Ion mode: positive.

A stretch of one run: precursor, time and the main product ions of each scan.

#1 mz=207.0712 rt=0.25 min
strong (>30%): 85.0134 115.0241 133.0341
medium (5-30%): 87.0123 97.0136 103.0238 117.0214 121.0344 124.0285 125.0197 134.0369 135.0328 141.0379 151.0456 153.0419 159.0500 161.0305 207.0707
weak (<5%): 67.0038 86.0138 105.0177 111.0291 113.0067 116.0254 118.0298 127.0242 143.0296 175.0419

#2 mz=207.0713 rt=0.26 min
strong (>30%): 115.0241 133.0351
medium (5-30%): 85.0144 97.0142 103.0247 116.0249 117.0211 125.0206 131.0019 135.0317 143.0284 151.0467 159.0493
weak (<5%): 87.0123 101.0082 121.0339 123.0212 141.0377 152.0463 153.0430 161.0316 207.0703

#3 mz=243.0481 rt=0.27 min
strong (>30%): 115.0241 133.0346 151.0005 152.9977
medium (5-30%): 85.0143 97.0128 103.0252 116.0249 117.0221 134.0355 135.0325 151.0452 152.0021 153.0406 159.0494 169.0107 171.0081 177.0609 207.0698
weak (<5%): 143.0296 171.0490 175.0428 208.0723

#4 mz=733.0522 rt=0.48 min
strong (>30%): 131.0023 622.0314 644.0076
medium (5-30%): 115.0346 149.0098 377.0202 602.0328 645.0051

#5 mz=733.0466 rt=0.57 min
strong (>30%): 131.0018 622.0279 644.0115
medium (5-30%): 115.0377 149.0110 377.0190 602.0159 603.0274 624.0358 645.0183

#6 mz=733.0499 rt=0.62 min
strong (>30%): 131.0022 622.0297 644.0102
medium (5-30%): 115.0363 149.0107 377.0167 602.0233 623.0315 645.0229

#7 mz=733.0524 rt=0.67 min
strong (>30%): 622.0312 644.0112
medium (5-30%): 115.0386 131.0031 149.0120 377.0132 602.0237 623.0222
weak (<5%): 645.0148

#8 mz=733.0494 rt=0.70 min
strong (>30%): 622.0320 644.0109
medium (5-30%): 115.0370 131.0006 149.0100 377.0185 602.0181 623.0300
weak (<5%): 645.0188

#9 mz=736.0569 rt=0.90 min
strong (>30%): 622.0295 644.0081
medium (5-30%): 115.0358 131.0004 149.0114 377.0184 602.0237 623.0345 645.0137

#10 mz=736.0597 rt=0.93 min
strong (>30%): 622.0302 644.0127
medium (5-30%): 115.0369 131.0015 149.0140 377.0220 602.0239 623.0349 645.0147
weak (<5%): 167.0249 603.0237

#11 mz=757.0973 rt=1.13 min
strong (>30%): 644.0099
medium (5-30%): 136.0729 140.0685 622.0264 645.0081 677.9600 711.9279 713.9255

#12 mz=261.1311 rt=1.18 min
strong (>30%): 261.1302
medium (5-30%): 131.0016 149.0132
weak (<5%): 84.9588 112.9912 126.9538 144.9616

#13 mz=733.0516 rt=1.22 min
strong (>30%): 622.0258 644.0110
medium (5-30%): 86.9738 115.0384 131.0016 149.0131 377.0188 602.0169 645.0155

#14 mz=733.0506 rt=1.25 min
strong (>30%): 622.0274 644.0098
medium (5-30%): 115.0340 131.0020 149.0128 367.0172 377.0140 602.0316 645.0082

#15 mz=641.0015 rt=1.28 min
strong (>30%): 220.9343 602.0200 622.0077

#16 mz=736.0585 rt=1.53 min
strong (>30%): 622.0275 644.0076
medium (5-30%): 115.0386 131.0022 149.0116 377.0186 602.0308 623.0352 645.0088

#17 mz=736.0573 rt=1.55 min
strong (>30%): 130.9998 622.0291 644.0114
medium (5-30%): 112.9907 115.0373 149.0141 377.0137 602.0193 623.0342 645.0180

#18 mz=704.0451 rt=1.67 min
strong (>30%): 644.0099
medium (5-30%): 602.0192 622.0306 645.0145 685.9797

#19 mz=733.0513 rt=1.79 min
strong (>30%): 131.0018 622.0301 644.0093
medium (5-30%): 115.0347 149.0115 377.0153 623.0261 645.0152

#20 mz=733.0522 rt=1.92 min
strong (>30%): 131.0008 622.0263 644.0106
medium (5-30%): 115.0368 149.0122 377.0171 623.0389 645.0167

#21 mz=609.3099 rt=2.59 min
strong (>30%): 609.3112
medium (5-30%): 89.0617 108.0458 133.0842 156.0108 197.1291 213.1190 285.0249 296.1918 307.0044 321.1295 322.1360 322.9681 323.1461 325.1611 326.1634 327.1381 328.9866 340.9769 342.9718 358.9922 360.9848 377.0021 417.0220
weak (<5%): 301.1178 592.9910

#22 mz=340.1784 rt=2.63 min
strong (>30%): 116.9880 159.0802 163.0235 310.1197

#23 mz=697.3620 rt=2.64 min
strong (>30%): 697.3620
weak (<5%): 622.0229

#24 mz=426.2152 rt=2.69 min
strong (>30%): 216.1226 426.2160
medium (5-30%): 99.0434 115.0397 123.1179 131.0029 147.0451 154.0860 159.0644 180.1024 181.0252 202.1079 216.0654 233.0811 263.0558 353.2357 423.2401 423.7053

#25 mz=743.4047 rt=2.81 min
strong (>30%): 383.1465 743.4040
medium (5-30%): 89.0608 133.0852 384.1505 740.8972 741.4008
weak (<5%): 151.0397 175.0977 177.1138 243.1234 343.1508 385.1580 481.2636 740.2740 740.3934

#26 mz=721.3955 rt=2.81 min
strong (>30%): 721.3910
medium (5-30%): 89.0589 133.0857 151.0387 343.1589 344.1598 383.1505 622.0251 718.3847 718.8841 719.3306 719.3892
weak (<5%): 137.0593 229.1524 299.1311 457.1634

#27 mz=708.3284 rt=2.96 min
strong (>30%): 396.1820 613.2910 614.2911 708.3266
medium (5-30%): 137.0601 147.0443 151.0397 397.1862 410.1944 467.2556 468.2564 611.2764 615.3028 706.3091
weak (<5%): 325.1096 398.1889 612.2819

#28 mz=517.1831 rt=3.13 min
strong (>30%): 517.1832
medium (5-30%): 137.0607 140.0714 147.0458 151.0405 151.0766 208.1020 255.1247 323.1285 374.2113 453.2522
weak (<5%): 159.1135 205.1592 308.1309

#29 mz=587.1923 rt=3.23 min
strong (>30%): 151.0393
medium (5-30%): 89.0588 137.0601 175.0392 199.0388 231.0656 257.0808 259.0971 265.0888 297.1122 321.1101 339.0883 389.1389 417.1321 419.1464 429.1312 464.2185 553.1835 587.1924
weak (<5%): 152.0427 189.0554 203.0698 283.0965 293.0811 311.0907 341.1074 463.1370 466.2298

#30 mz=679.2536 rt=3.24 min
strong (>30%): 151.0390
medium (5-30%): 137.0602 152.0420 165.0554 205.0856 217.0850 233.0829 259.0959 283.0987 291.1029 297.1117 307.0957 308.1007 309.1069 321.1131 326.1158 339.1250 341.1413 343.1588 347.1262 369.1310 379.1120 395.1098
weak (<5%): 137.0260 189.0532 206.0878 279.1001 555.2113

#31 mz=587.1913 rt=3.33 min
strong (>30%): 151.0386
medium (5-30%): 152.0419 255.1013 283.0966 284.1014 407.1479 584.1612
weak (<5%): 195.0805 227.1064 256.1060 408.1505

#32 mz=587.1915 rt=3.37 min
strong (>30%): 151.0388
medium (5-30%): 152.0416 255.1001 283.0962 407.1469 558.0186
weak (<5%): 195.0812 223.0738 227.1081 284.0995 408.1539

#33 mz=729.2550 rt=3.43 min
strong (>30%): 151.0389
medium (5-30%): 137.0605 147.0434 152.0406 259.0961 727.2973
weak (<5%): 219.0652

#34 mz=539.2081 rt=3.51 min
strong (>30%): 137.0602 151.0388
medium (5-30%): 89.0613 146.0948 153.0528 162.1156 175.0737 191.0697 293.0773 307.0975 322.1203 335.1275 347.1263 348.1335 357.1193 385.1066 400.0755 421.2164

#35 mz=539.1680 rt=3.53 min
strong (>30%): 151.0387 539.1671
medium (5-30%): 137.0590 138.0634 175.0756 191.0706 201.0907 307.0953 317.1182 318.1196 321.1118 322.1153 333.1118 335.1285 347.1283 349.1412 359.1295
weak (<5%): 163.0736 187.0747 291.0983 303.0980 329.1127 334.1196 345.1134 348.1296 390.1331 447.2462 465.2492

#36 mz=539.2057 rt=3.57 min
strong (>30%): 151.0388
medium (5-30%): 137.0592 175.0753 191.0703 317.1172 321.1124 333.1121 335.1287 347.1278 349.1416 359.1275
weak (<5%): 152.0413 163.0750 187.0747 192.0740 201.0899 303.1033 307.0958 318.1205

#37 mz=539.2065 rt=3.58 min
strong (>30%): 137.0596 151.0388 175.0752 191.0703 317.1173 321.1126 347.1283
medium (5-30%): 138.0626 163.0748 187.0749 189.0906 192.0727 201.0906 213.0894 217.0849 303.1032 307.0974 313.0835 315.1007 318.1193 322.1164 333.1114 335.1275 345.1131 348.1320 349.1430 359.1261 521.1944

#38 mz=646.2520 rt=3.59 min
strong (>30%): 297.1121
medium (5-30%): 137.0596 175.0756 187.0752 201.0906 265.0865 298.1162 299.1247 303.1015 321.1120 333.1130 335.1272 347.1272 521.1967
weak (<5%): 277.0860 307.0972 309.1124 317.1170 323.1272 336.1305 349.1431 507.1799

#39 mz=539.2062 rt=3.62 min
strong (>30%): 137.0595 151.0392 191.0703 317.1175 321.1125
medium (5-30%): 138.0632 152.0429 163.0753 175.0753 187.0751 192.0743 201.0918 303.1033 307.0958 313.0861 315.1009 318.1208 322.1149 333.1123 334.1135 335.1281 345.1109 347.1282 348.1319 349.1432 359.1279
weak (<5%): 308.1015 350.1452

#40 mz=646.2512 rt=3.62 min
strong (>30%): 297.1120
medium (5-30%): 137.0598 175.0755 187.0755 201.0908 265.0862 298.1158 299.1259 303.1019 307.0958 321.1117 333.1128 335.1277 347.1284 521.1968
weak (<5%): 277.0847 291.1019 309.1122 317.1168 323.1271 336.1313 349.1438

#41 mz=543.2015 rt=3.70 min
strong (>30%): 151.0388
medium (5-30%): 137.0587 152.0415 175.0753 176.0775 185.1330 191.0702 192.0756 218.9781 276.9999 279.0005 280.9990 290.9983 301.0036 317.1154 318.1210 319.1200 321.1099 322.1159 323.1237 334.1154 336.1298 347.1328 348.1315 350.1474 359.1252 417.1310 541.1828

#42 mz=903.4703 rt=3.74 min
strong (>30%): 903.4703
medium (5-30%): 151.0396
weak (<5%): 137.0588 285.0788 900.4675

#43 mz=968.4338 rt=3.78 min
strong (>30%): 822.3973 823.3965
medium (5-30%): 147.0431 396.1813 465.2386 613.2917 820.3824 824.4003 968.4251
weak (<5%): 397.1841 410.1986 413.2685 467.2490 670.3537 671.3567 821.3864

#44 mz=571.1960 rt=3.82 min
strong (>30%): 137.0590 151.0389
medium (5-30%): 131.0494 152.0401 175.0388 199.0763 201.0931 259.0949 265.0875 307.0975 311.0914 325.1040 362.1153 369.1143 373.1406 387.1223 388.1309 389.1355 390.1460 401.1425 408.1165 432.1201 445.1246 497.1974 525.1948 526.1955 569.1759 571.1895

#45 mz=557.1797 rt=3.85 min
strong (>30%): 557.1783
medium (5-30%): 137.0596 151.0387 171.1389
weak (<5%): 142.9388 151.0742 152.0463 165.0553 165.0884 182.0562 277.0925 313.1076 321.1099 322.1146 466.1346

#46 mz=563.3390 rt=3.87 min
strong (>30%): 563.3389
medium (5-30%): 137.0585 151.0403 151.0753 255.2153 257.0837 366.1352

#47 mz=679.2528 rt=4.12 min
strong (>30%): 137.0591 151.0389 325.1074 337.1431 364.1306 527.2076
medium (5-30%): 131.0476 152.0435 153.0537 159.0436 191.0696 259.0976 265.0863 293.0799 297.1116 319.0929 326.1107 338.1451 339.1195 351.1228 351.1559 363.1216 365.1343 525.1885 526.2001 528.2086 677.2389 679.2487

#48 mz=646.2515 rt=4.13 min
strong (>30%): 137.0600 187.0749 201.0911 297.1127 321.1120 333.1121 335.1272
medium (5-30%): 151.0764 175.0742 177.0898 277.0840 291.1030 298.1163 299.1284 303.1005 307.0998 309.1126 317.1165 323.1260 334.1155 336.1316 347.1257 349.1424 481.1636 489.1713 495.1750 521.1989 644.0082

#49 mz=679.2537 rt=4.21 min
strong (>30%): 137.0595 151.0388 364.1305
medium (5-30%): 131.0478 153.0548 159.0453 163.0759 175.0754 191.0702 201.0919 259.0959 293.0822 297.1095 307.0973 325.1071 339.1227 351.1222 362.1158 363.1220 365.1355 375.1242 524.1832 525.1916 526.1984 527.2048 528.2089 677.2383 679.2491

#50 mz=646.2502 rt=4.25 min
strong (>30%): 187.0739 201.0908 297.1124
medium (5-30%): 137.0606 175.0751 188.0777 202.0934 265.0876 291.1011 298.1163 299.1278 303.1012 307.0980 309.1096 317.1169 321.1115 323.1257 333.1122 334.1140 335.1280 336.1294 347.1274 348.1302 469.1659 489.1708 521.1981
weak (<5%): 277.0853 349.1458

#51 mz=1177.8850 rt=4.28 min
strong (>30%): 357.2792
medium (5-30%): 339.2687 358.2825 375.2895 785.5922 786.5958
weak (<5%): 359.2856 376.2930
